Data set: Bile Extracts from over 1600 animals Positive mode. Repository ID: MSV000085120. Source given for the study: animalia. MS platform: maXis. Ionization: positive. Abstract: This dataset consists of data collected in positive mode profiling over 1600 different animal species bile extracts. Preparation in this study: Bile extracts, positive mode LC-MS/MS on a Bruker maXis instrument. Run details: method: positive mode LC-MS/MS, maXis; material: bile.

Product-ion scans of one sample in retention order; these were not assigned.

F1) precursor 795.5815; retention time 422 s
mz|I %
146.981|29
162.963|7
164.992|8
184.073|100
185.078|9
186.093|7
478.299|6
505.361|11
577.498|13
599.416|7
599.506|18
600.484|8
604.508|7
623.503|6
625.487|11
625.508|13
723.434|6
723.493|12
724.370|6
724.504|6
725.530|6
737.507|8
749.498|15
750.513|13
782.571|42
783.568|14
784.577|7
786.597|6

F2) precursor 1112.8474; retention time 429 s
mz|I %
146.984|14
577.518|3
599.498|13
600.500|5
723.495|28
724.498|11
725.495|2
780.547|5
781.552|3
782.566|100
783.442|4
783.571|48
784.573|12
785.589|2

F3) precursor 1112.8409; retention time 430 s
mz|I %
146.984|15
577.520|4
599.500|12
600.502|6
723.495|27
724.497|12
725.499|2
780.550|4
781.558|2
782.566|100
783.570|48
784.577|12
785.578|2

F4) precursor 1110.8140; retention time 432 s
mz|I %
146.983|17
577.518|4
578.527|3
599.500|13
600.509|6
721.479|2
723.386|4
723.492|29
724.496|11
725.509|2
780.552|7
781.563|3
782.320|2
782.567|100
783.571|50
784.574|12
808.576|5

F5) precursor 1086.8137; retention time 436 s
mz|I %
146.984|19
577.518|5
599.367|2
599.501|21
600.501|9
601.487|2
723.495|32
724.495|12
725.511|3
780.520|3
782.567|100
783.424|3
783.572|50
784.572|12

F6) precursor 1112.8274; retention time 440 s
mz|I %
146.984|17
577.507|4
599.495|15
600.500|7
723.373|2
723.494|26
724.501|14
725.504|3
780.558|5
781.559|2
782.563|100
783.571|46
784.575|12
785.583|2

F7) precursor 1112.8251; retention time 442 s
mz|I %
146.983|14
577.522|5
599.498|13
600.509|9
723.494|32
724.492|9
725.501|3
780.540|4
782.568|100
783.439|4
783.572|54
784.574|13
785.561|3

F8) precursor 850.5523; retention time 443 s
mz|I %
146.986|100
164.995|8
184.072|16
251.129|4
325.215|4
467.255|7
506.338|6
577.396|4
577.507|10
578.480|8
578.539|6
599.365|4
599.498|48
600.403|5
600.494|7
723.366|6
723.493|40
724.395|7
724.436|7
724.487|18
725.458|4
725.514|8
780.556|4
782.453|11
782.567|63
783.472|8
783.577|37
784.583|10

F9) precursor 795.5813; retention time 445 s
mz|I %
146.934|3
146.984|46
162.955|3
184.075|100
185.081|4
504.343|3
577.525|3
599.508|10
600.510|6
613.424|3
613.533|4
625.519|9
626.472|4
626.524|3
655.573|3
723.488|11
724.503|9
735.488|3
737.502|6
738.523|4
739.476|5
749.512|14
750.487|7
780.566|3
782.576|36
783.559|17
784.578|8
786.597|3

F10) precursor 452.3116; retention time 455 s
mz|I %
95.079|5
120.085|17
121.107|5
136.127|4
137.099|5
166.084|6
174.063|6
188.068|39
189.078|12
452.306|100

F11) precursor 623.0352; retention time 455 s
mz|I %
168.006|6
184.066|5
248.982|6
269.936|7
274.927|8
289.945|15
309.948|7
311.931|5
329.960|8
331.949|14
349.968|6
351.959|14
352.946|5
393.969|31
413.977|16
415.972|11
416.970|7
455.928|5
455.986|26
457.981|7
475.993|17
477.985|35
478.983|11
540.007|100
541.000|13
558.013|29
559.015|6
623.031|95

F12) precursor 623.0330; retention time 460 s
mz|I %
248.983|7
269.942|6
287.948|6
288.932|6
289.943|9
290.918|7
291.929|6
309.945|6
331.949|18
349.971|7
351.957|16
353.952|8
373.954|6
393.966|24
395.965|6
413.975|17
415.976|22
455.980|29
457.982|10
475.948|7
475.992|20
477.983|42
478.962|6
540.006|92
540.994|11
557.926|6
558.016|32
623.031|100

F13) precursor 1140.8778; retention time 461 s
mz|I %
146.984|8
577.514|2
599.501|9
600.506|4
723.493|24
724.494|9
725.505|3
780.551|6
781.558|3
782.566|100
783.569|48
784.574|14

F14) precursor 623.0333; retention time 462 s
mz|I %
185.948|5
204.977|6
206.966|5
274.938|5
287.951|5
289.937|7
290.929|10
311.941|5
329.951|9
331.953|13
333.959|5
351.957|6
352.945|7
393.968|24
411.986|5
413.974|12
415.969|16
416.957|5
455.988|19
457.966|8
475.986|23
477.991|42
478.981|5
540.004|77
540.966|8
541.017|13
558.018|33
623.034|100

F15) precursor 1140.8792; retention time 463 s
mz|I %
146.984|9
577.517|3
599.499|10
600.506|4
723.492|23
724.497|10
725.503|2
780.555|6
781.555|3
782.567|100
783.570|48
784.577|12
785.576|2

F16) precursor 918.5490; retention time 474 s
mz|I %
111.120|5
146.982|43
147.989|6
184.073|11
325.001|8
355.283|6
478.344|6
526.343|6
577.511|19
599.400|6
599.500|31
600.471|8
600.496|10
600.529|8
721.475|8
723.490|62
724.398|7
724.515|17
749.542|6
780.556|13
781.547|12
782.445|10
782.572|100
783.394|5
783.502|11
783.565|54
808.595|7
850.550|6

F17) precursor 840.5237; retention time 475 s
mz|I %
117.077|5
132.100|8
146.985|51
149.139|8
171.026|6
184.032|13
184.073|100
185.081|10
185.128|7
186.081|5
577.501|14
597.497|7
599.500|25
600.487|9
651.526|12
652.531|9
653.517|7
653.621|5
654.638|9
723.486|18
724.503|13
781.557|6
782.479|11
782.566|41
783.595|13
808.572|6
837.511|5
840.523|8

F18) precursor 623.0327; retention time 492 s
mz|I %
125.996|7
168.005|7
212.913|8
245.936|12
289.912|9
289.948|11
290.928|9
292.924|9
331.949|14
351.959|18
352.951|7
393.963|34
395.953|8
396.951|7
413.979|24
415.967|14
416.957|9
455.986|33
457.974|16
475.989|24
476.993|8
477.982|39
478.972|9
478.995|9
540.006|88
540.994|14
558.022|36
623.032|100

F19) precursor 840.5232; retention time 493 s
mz|I %
146.982|38
184.074|100
185.082|18
207.993|8
386.272|6
577.521|16
578.518|6
597.445|8
599.500|32
600.502|15
651.519|7
652.527|14
653.497|9
653.550|9
653.600|6
654.604|8
655.552|6
658.586|8
723.493|26
724.487|10
724.532|12
780.560|6
781.530|7
782.554|50
783.560|22
784.563|7
836.601|6
837.632|6

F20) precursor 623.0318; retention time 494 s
mz|I %
204.977|6
212.921|7
274.935|6
287.940|6
289.942|10
290.925|5
291.934|7
309.945|6
329.972|6
331.957|15
333.948|7
349.962|6
351.959|17
373.969|6
393.970|16
413.972|20
415.976|13
455.979|24
457.978|10
475.998|22
476.991|5
477.991|37
495.997|6
540.002|100
541.000|10
558.021|26
559.025|5
623.031|82

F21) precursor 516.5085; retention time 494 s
mz|I %
176.062|4
293.044|4
516.509|100

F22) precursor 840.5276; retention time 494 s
mz|I %
131.092|4
146.983|43
147.980|5
184.074|100
185.080|17
239.235|4
387.307|4
577.510|9
597.489|4
599.392|4
599.500|14
600.523|6
651.533|7
652.525|7
653.546|10
654.557|5
654.614|5
655.593|4
723.491|31
724.390|4
724.488|13
778.604|5
781.459|4
782.361|4
782.574|37
783.568|19
784.573|6
837.634|5

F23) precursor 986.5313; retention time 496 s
mz|I %
146.984|33
148.984|5
184.075|14
186.082|6
206.047|6
421.218|6
577.509|19
599.408|8
599.497|32
625.519|9
721.397|6
723.387|9
723.423|9
723.497|56
724.415|8
724.495|18
725.522|8
751.507|6
780.570|6
782.420|8
782.567|100
783.283|6
783.563|52
784.566|20
808.592|14
809.595|7
810.594|11

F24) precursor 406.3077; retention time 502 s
mz|I %
130.067|8
155.078|3
167.079|5
168.083|6
169.085|5
180.078|5
182.101|6
183.063|12
184.078|21
196.082|10
198.088|5
224.146|4
264.258|9
378.312|10
379.311|4
404.318|11
406.312|100

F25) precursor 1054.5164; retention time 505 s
mz|I %
146.981|31
164.987|6
421.226|7
577.515|6
599.501|28
600.446|6
600.486|6
601.521|6
625.539|10
721.490|6
723.495|33
724.492|7
749.526|7
776.813|5
780.523|6
781.556|14
782.458|14
782.556|100
783.573|50
784.582|12
796.563|15
797.563|6
808.546|13
809.563|6
834.592|6
850.464|5
850.553|7
851.551|7

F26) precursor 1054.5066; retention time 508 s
mz|I %
146.984|21
164.998|6
184.074|21
203.070|6
226.948|7
578.505|10
599.505|17
600.514|10
723.388|7
723.432|15
723.494|30
724.482|10
725.513|7
780.514|8
780.551|9
781.540|6
782.425|8
782.561|100
783.566|51
784.534|9
784.578|16
796.557|10
797.594|7
808.514|6
808.587|15
809.613|8
850.538|9
1012.677|6

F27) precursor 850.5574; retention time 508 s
mz|I %
146.983|71
164.988|3
184.076|10
239.232|3
467.259|5
478.335|3
575.510|3
577.521|18
578.525|7
597.470|3
598.485|7
599.498|40
600.507|17
601.491|7
721.470|5
723.394|8
723.489|45
723.556|5
724.494|21
725.488|6
780.560|6
781.494|3
781.541|3
781.564|3
782.562|100
783.571|45
784.555|8
784.593|9

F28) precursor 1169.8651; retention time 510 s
mz|I %
146.983|19
184.075|92
185.071|7
198.087|9
599.472|8
599.506|8
600.508|9
613.511|6
625.524|6
723.387|6
723.498|21
724.504|11
725.494|7
737.497|10
749.515|10
760.576|14
780.540|9
782.570|100
783.564|37
784.573|13
786.560|6
786.602|9
787.600|10
796.585|47
797.577|10
808.573|22
809.559|13
850.592|6

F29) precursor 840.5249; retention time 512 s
mz|I %
140.071|5
146.983|39
163.035|4
184.074|100
185.077|4
226.957|9
421.228|6
577.520|15
578.533|4
599.502|29
600.503|11
651.500|4
651.533|8
652.503|5
652.531|6
653.532|8
654.517|5
654.572|6
723.477|14
723.515|14
724.497|9
778.586|6
782.466|7
782.559|27
783.488|9
783.528|11
784.506|4
840.528|4

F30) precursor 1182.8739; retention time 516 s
mz|I %
184.075|37
185.081|8
723.464|7
737.509|7
750.517|5
760.602|7
761.603|4
780.547|9
781.623|6
782.484|19
782.570|100
783.475|8
783.574|29
784.599|6
785.516|4
796.537|9
796.587|23
797.582|11
807.585|5
807.680|4
808.573|36
809.522|4
809.589|17
810.601|7
850.550|5
851.550|5
865.569|7
908.525|5

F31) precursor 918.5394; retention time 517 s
mz|I %
146.953|7
146.983|68
164.994|10
184.078|10
259.165|6
281.010|6
415.183|6
467.245|9
577.506|12
578.517|6
599.503|32
600.424|8
600.496|18
601.513|6
721.481|6
723.352|5
723.393|8
723.494|55
724.497|16
725.507|7
780.556|6
781.551|10
782.430|8
782.568|100
783.447|11
783.569|64
784.565|27
796.602|6

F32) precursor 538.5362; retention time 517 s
mz|I %
200.951|9
240.270|3
264.270|5
282.280|3
283.244|4
538.533|100

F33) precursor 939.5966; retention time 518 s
mz|I %
146.983|3
184.076|1
416.166|1
438.225|1
582.252|1
599.489|1
613.535|1
625.521|1
661.405|1
723.491|1
749.507|1
751.439|1
782.479|1
782.566|2
783.574|2
796.572|1
797.597|1
806.579|1
808.473|1
808.511|1
808.588|3
809.578|1
937.391|1
937.597|3
939.598|100

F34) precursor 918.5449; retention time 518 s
mz|I %
146.984|44
163.118|7
184.074|7
259.177|18
267.123|9
415.114|11
415.174|78
416.175|11
471.238|57
472.241|17
527.300|69
528.300|19
563.227|14
577.517|14
581.237|21
583.356|8
599.496|32
600.503|8
619.305|8
620.297|12
637.301|10
675.360|10
723.497|31
724.509|24
725.510|8
731.417|8
782.562|100
783.558|31

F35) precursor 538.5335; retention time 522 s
mz|I %
146.945|1
147.070|1
147.112|1
200.950|3
234.229|1
236.239|1
256.260|2
262.213|1
262.254|3
263.216|1
263.258|3
264.226|1
264.249|1
281.245|1
284.281|1
311.301|1
422.764|1
453.786|1
500.296|1
538.532|100

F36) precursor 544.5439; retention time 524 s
mz|I %
135.006|9
158.966|3
237.243|2
270.970|2
274.157|3
311.286|2
541.367|2
542.515|3
544.539|100

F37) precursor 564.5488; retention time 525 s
mz|I %
158.973|4
226.950|15
262.248|7
264.268|15
282.235|3
282.283|4
311.276|3
312.328|4
322.163|2
564.549|100

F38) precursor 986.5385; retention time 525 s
mz|I %
146.956|7
146.984|38
164.990|6
226.950|6
352.898|5
380.945|5
577.509|9
599.453|7
599.494|16
600.515|9
723.383|6
723.478|27
724.472|9
725.505|7
780.452|6
780.524|10
780.567|10
781.544|8
782.361|6
782.570|100
783.565|41
784.534|5
784.584|15
785.576|6
796.567|9
850.500|6
850.551|9
851.523|5

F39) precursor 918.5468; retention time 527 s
mz|I %
146.984|88
158.970|12
164.997|6
184.074|7
325.012|5
577.528|18
597.478|8
599.496|44
600.503|13
722.578|5
723.492|50
724.419|6
724.504|24
725.486|8
780.547|13
781.556|7
782.361|6
782.397|7
782.564|100
783.426|6
783.576|69
783.682|6
784.449|10
784.517|13
784.560|19
785.564|7
796.594|9
916.530|5

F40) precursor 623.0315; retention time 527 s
mz|I %
158.968|9
216.925|13
244.976|7
245.932|8
247.934|9
269.937|9
287.957|12
289.946|14
309.930|8
331.951|15
351.956|17
352.941|14
353.959|16
373.945|8
393.968|22
413.980|11
414.975|8
415.963|12
455.978|14
475.987|34
477.989|48
478.962|16
540.004|92
541.005|17
556.461|10
557.966|12
558.014|25
623.027|100

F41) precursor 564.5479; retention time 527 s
mz|I %
127.094|3
158.965|8
184.885|3
200.920|3
226.911|5
226.954|9
252.273|3
262.252|16
263.255|7
264.274|16
284.293|3
456.380|3
561.351|3
562.486|3
562.543|4
564.549|100

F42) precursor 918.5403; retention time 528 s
mz|I %
109.106|4
146.984|72
184.050|5
226.930|4
226.951|4
227.957|4
324.992|5
467.242|4
577.519|26
578.534|11
597.490|7
599.503|32
600.506|16
601.500|11
613.480|4
721.442|5
721.488|8
722.472|6
723.275|5
723.386|8
723.495|58
724.487|16
780.568|7
782.403|6
782.568|100
783.411|7
783.569|45
784.574|26

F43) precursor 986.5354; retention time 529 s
mz|I %
134.999|6
146.960|8
146.983|35
226.945|8
270.974|6
520.836|5
577.512|7
578.514|11
599.505|12
600.505|11
723.493|52
724.488|13
725.495|7
749.492|6
780.541|10
781.535|6
781.582|6
782.569|100
783.436|6
783.577|35
784.511|5
784.585|10
785.612|7
796.534|5
808.579|5
809.592|8
850.535|7
850.610|6

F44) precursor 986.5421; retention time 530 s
mz|I %
146.950|8
146.983|39
158.963|6
184.082|4
388.848|5
577.532|5
591.527|4
599.434|4
599.499|15
600.491|6
625.491|4
632.562|4
721.469|7
723.493|37
724.483|14
725.497|4
780.540|7
781.525|6
781.560|6
782.469|15
782.564|100
783.572|32
784.510|5
784.585|19
785.546|4
808.531|4
809.615|5
850.570|10

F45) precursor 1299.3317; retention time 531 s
mz|I %
158.967|20
184.075|24
239.099|37
299.035|18
302.062|21
355.066|30
356.068|20
357.061|17
359.034|24
371.103|32
373.087|14
374.113|15
429.090|20
723.520|23
780.557|14
782.467|22
782.550|79
783.528|38
783.571|53
784.579|22
796.575|29
797.566|15
808.561|29
808.599|27
809.595|27
810.605|13
832.603|14
1299.335|100

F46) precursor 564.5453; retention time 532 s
mz|I %
152.042|4
158.965|14
200.950|6
226.951|20
262.240|4
264.267|7
282.271|5
284.292|4
294.856|5
360.876|5
429.333|7
430.343|4
522.534|5
562.468|6
562.547|7
564.553|100

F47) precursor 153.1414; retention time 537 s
mz|I %
96.087|10
113.041|5
125.109|8
153.141|100

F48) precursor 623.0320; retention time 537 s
mz|I %
158.967|7
212.916|8
216.925|9
226.951|18
228.976|11
248.985|9
269.950|7
274.938|10
287.953|8
290.927|11
311.281|8
311.870|7
331.947|11
351.957|18
373.961|8
393.971|25
413.968|25
415.869|8
415.966|15
455.985|14
475.999|19
477.995|35
478.994|11
540.003|79
541.026|7
557.961|11
558.018|17
623.032|100

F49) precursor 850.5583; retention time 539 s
mz|I %
146.984|100
164.994|5
200.947|5
226.942|9
378.918|6
467.251|5
575.493|5
577.515|22
578.517|11
599.498|61
600.500|21
601.510|6
721.471|6
723.388|7
723.491|49
724.468|15
724.505|15
725.514|6
737.511|4
780.523|5
781.549|6
782.449|7
782.568|85
783.470|8
783.571|40
784.477|6
784.543|7
784.582|8

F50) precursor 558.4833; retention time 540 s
mz|I %
158.968|9
182.093|2
184.891|1
216.920|6
226.954|5
540.416|2
555.469|2
555.585|1
558.480|100

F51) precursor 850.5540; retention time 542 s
mz|I %
135.007|5
146.984|77
158.966|6
164.996|6
184.075|7
200.954|9
216.932|4
226.952|9
239.231|4
270.971|6
313.096|4
577.513|18
578.524|7
597.476|4
599.500|39
600.507|21
601.506|5
721.460|5
722.487|4
723.365|4
723.490|51
724.473|14
724.514|13
725.497|5
782.565|100
783.470|5
783.576|33
784.570|11
